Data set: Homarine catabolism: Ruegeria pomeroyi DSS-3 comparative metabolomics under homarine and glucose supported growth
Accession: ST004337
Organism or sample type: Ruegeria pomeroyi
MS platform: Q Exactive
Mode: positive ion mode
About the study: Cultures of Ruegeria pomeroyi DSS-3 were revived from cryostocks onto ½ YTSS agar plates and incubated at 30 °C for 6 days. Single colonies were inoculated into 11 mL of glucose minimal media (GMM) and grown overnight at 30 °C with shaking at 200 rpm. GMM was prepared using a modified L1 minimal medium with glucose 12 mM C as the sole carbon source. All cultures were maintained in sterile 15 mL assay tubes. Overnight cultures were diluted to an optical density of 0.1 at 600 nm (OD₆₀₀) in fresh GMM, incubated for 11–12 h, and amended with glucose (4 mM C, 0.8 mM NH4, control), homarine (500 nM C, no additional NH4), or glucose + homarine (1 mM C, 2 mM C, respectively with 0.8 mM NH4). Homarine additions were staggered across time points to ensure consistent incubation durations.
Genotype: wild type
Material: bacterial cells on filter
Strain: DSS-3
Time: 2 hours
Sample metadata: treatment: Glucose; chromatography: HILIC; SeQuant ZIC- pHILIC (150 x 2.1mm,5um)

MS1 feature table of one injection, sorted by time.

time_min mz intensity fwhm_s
13.75 245.0786 1.7e4 8
13.76 508.0031 6.9e4 25
13.76 570.9990 5.5e4 16
13.76 142.9481 5.2e4 13
13.76 220.9254 5.2e4 16
13.78 529.9714 2.2e4 19
13.80 180.8944 4.8e4 13
13.80 362.0628 1.6e4 12
13.82 204.9130 2.2e4 10
13.82 223.9450 1.9e4 11
13.82 262.8971 1.6e4 10
13.83 164.9205 1.9e5 12
13.83 318.8930 2.2e4 12
13.85 84.0450 1.2e5 13
13.85 149.0639 3.9e4 12
13.85 176.1394 3.8e4 140
13.85 240.9567 3.6e4 11
13.85 290.0982 2.9e4 10
13.85 284.8697 2.7e4 8
13.85 239.9227 2.5e4 12
13.85 120.0658 2.2e4 12
13.85 117.1138 2.2e4 103
13.85 157.0739 2.1e4 29
13.85 422.0357 1.8e4 20
13.87 130.0500 2.0e5 14
13.87 308.0910 9.5e4 13
13.87 340.0808 7.6e4 9
13.87 158.9125 4.9e4 14
13.87 224.9790 3.8e4 10
13.87 744.0826 3.3e4 21
13.87 270.1481 3.0e4 12
13.87 294.2062 2.4e4 59
13.87 340.8651 1.9e4 13
13.88 262.8879 2.0e5 10
13.88 278.8618 6.7e4 10
13.88 220.9158 5.4e4 13
13.88 382.8368 3.5e4 8
13.88 198.9436 2.7e4 13
13.88 398.8113 2.3e4 7
13.88 264.8837 1.9e4 10
13.88 144.9344 1.7e4 10
13.88 259.1474 1.7e4 44
13.90 183.9651 1.1e5 15
13.90 257.9324 8.2e4 11
13.90 141.0004 6.9e4 55
13.90 338.9238 3.3e4 8
13.90 377.8817 2.3e4 9
13.91 372.9263 2.6e4 12
13.91 240.1424 2.4e4 49
13.91 254.9387 1.9e4 19
13.91 492.8758 1.7e4 9
13.91 322.9464 1.7e4 11
13.93 240.9059 2.1e4 12
13.93 717.9081 1.7e4 7
13.95 60.0582 1.5e5 30
13.95 171.1380 1.9e4 105
13.95 733.1076 1.8e4 12
13.97 123.0555 7.2e4 146
13.97 176.9615 3.8e4 13
13.97 602.9142 2.3e4 9
13.97 635.1411 2.2e4 16
13.97 93.0408 2.2e4 76
13.97 487.9202 2.0e4 12
13.98 215.0809 1.4e5 12
13.98 262.0921 2.1e4 12
14.00 213.0985 8.0e4 21
14.00 191.1026 7.7e4 14
14.00 676.0716 2.0e4 13
14.01 259.0922 7.6e4 10
14.01 299.0848 2.4e4 11
14.01 186.9558 1.7e4 6
14.03 669.0790 1.4e5 14
14.05 307.0832 7.1e4 15
14.05 60.0673 3.2e4 20
14.05 673.0719 1.8e4 11
14.06 674.0735 4.2e4 15
14.06 767.0462 3.6e4 13
14.08 93.0452 2.8e4 48
14.10 711.1267 1.7e5 15
14.10 339.3452 6.0e4 150
14.10 94.0456 4.2e4 118
14.10 177.0451 3.1e4 9
14.10 307.5845 2.4e4 15
14.11 187.0002 2.6e4 32
14.13 60.0582 2.2e5 8
14.13 235.9505 5.6e4 13
14.13 202.9972 5.5e4 18
14.13 650.5007 5.0e4 10
14.13 276.9644 4.8e4 13
14.13 535.5062 2.6e4 12
14.13 440.9929 1.8e4 24
14.13 278.0117 1.8e4 18
14.13 262.0342 1.7e4 20
14.13 139.9789 1.6e4 15
14.15 260.0012 1.7e5 21
14.15 232.9909 1.1e5 10
14.15 367.9709 1.1e5 10
14.15 123.0999 1.1e5 46
14.15 95.0245 8.6e4 269
14.15 134.0248 6.5e4 10
14.15 366.9093 5.1e4 12
14.15 577.9729 4.7e4 8
14.15 317.9910 4.0e4 15
14.15 216.0953 2.1e4 12
14.15 212.1434 2.0e4 53
14.15 100.0873 1.8e4 20
14.16 365.0107 2.2e5 9
14.16 575.9770 1.7e5 7
14.16 244.0237 1.4e5 20
14.16 460.9827 1.3e5 7
14.16 179.0097 9.0e4 13
14.16 249.0203 8.9e4 10
14.16 482.9650 8.1e4 11
14.16 116.0015 7.8e4 10
14.16 597.9588 7.4e4 10
14.16 292.9419 7.1e4 14
14.16 333.9684 6.9e4 15
14.16 391.9583 6.3e4 9
14.16 765.4942 5.7e4 12
14.16 712.9530 5.3e4 8
14.16 364.0134 5.2e4 9
14.16 345.9888 4.9e4 7
14.16 596.9963 3.3e4 7
14.16 231.9939 2.4e4 9
14.16 232.9989 2.3e4 8
14.16 462.9786 2.3e4 8
14.16 695.9134 2.1e4 10
14.16 772.0400 2.1e4 17
14.16 826.9859 1.7e4 4
14.18 252.9770 2.1e5 15
14.18 134.0273 7.7e4 10
14.18 218.9747 7.0e4 20
14.18 465.9250 5.8e4 10
14.18 880.4882 4.5e4 14
14.18 711.9910 3.8e4 7
14.18 596.8973 3.0e4 12
14.18 580.9197 2.7e4 10
14.18 769.0419 2.3e4 15
14.18 211.0051 2.2e4 18
14.18 711.8906 2.2e4 8
14.18 254.9729 2.1e4 13
14.18 599.9548 2.0e4 15
14.18 880.9886 1.7e4 8
14.19 250.9878 5.1e4 60
14.19 481.9034 4.7e4 12
14.19 153.9571 3.8e4 14
14.19 407.9361 3.1e4 12
14.19 690.9715 3.0e4 8
14.19 236.9853 2.2e4 20
14.19 268.9511 2.0e4 13
14.19 393.9551 1.9e4 10
14.19 350.9320 1.7e4 8
14.19 336.3260 1.6e4 50
14.21 138.0913 6.7e4 47
14.21 556.1378 2.8e4 15
14.21 210.0584 2.5e4 35
14.22 221.0077 2.5e4 18
14.24 199.1805 2.1e4 38
14.26 60.0582 1.8e5 10
14.26 246.0209 2.7e4 17
14.26 274.2740 2.3e4 97
14.26 404.0252 1.7e4 26
14.26 85.0402 1.6e4 42
14.28 276.1554 1.9e4 17
14.29 304.1615 3.4e4 16
14.29 278.0870 3.0e4 10
14.29 106.0529 2.2e4 40
14.32 248.0764 1.1e5 10
14.34 827.9458 2.5e4 22
14.38 487.9206 2.1e4 9
14.38 717.9078 1.9e4 5
14.39 215.0809 1.1e5 9
14.39 220.9159 4.8e4 29
14.39 372.9262 4.2e4 9
14.39 396.9139 2.3e4 10
14.39 602.9141 2.1e4 6
14.39 273.9063 1.9e4 10
14.41 257.9324 8.8e4 13
14.41 176.9615 5.4e4 17
14.41 254.9388 2.4e4 49
14.41 377.8818 1.8e4 12
14.41 246.9670 1.6e4 13
14.42 60.0582 1.5e5 8
14.42 168.9896 2.4e4 12
14.44 262.8879 1.7e5 24
14.44 278.8618 6.0e4 25
14.44 158.9125 5.5e4 47
14.44 338.9239 2.7e4 17
14.44 340.8649 2.2e4 24
14.44 240.9058 2.1e4 16
14.46 183.9652 1.1e5 38
14.46 382.8366 3.6e4 18
14.46 268.0485 3.0e4 10
14.46 322.9464 2.1e4 15
14.46 190.9716 2.1e4 12
14.46 264.8838 1.6e4 12
14.46 208.9822 1.6e4 39
14.47 88.0763 1.1e5 29
14.47 356.0758 3.0e4 10
14.49 163.0754 3.1e4 249
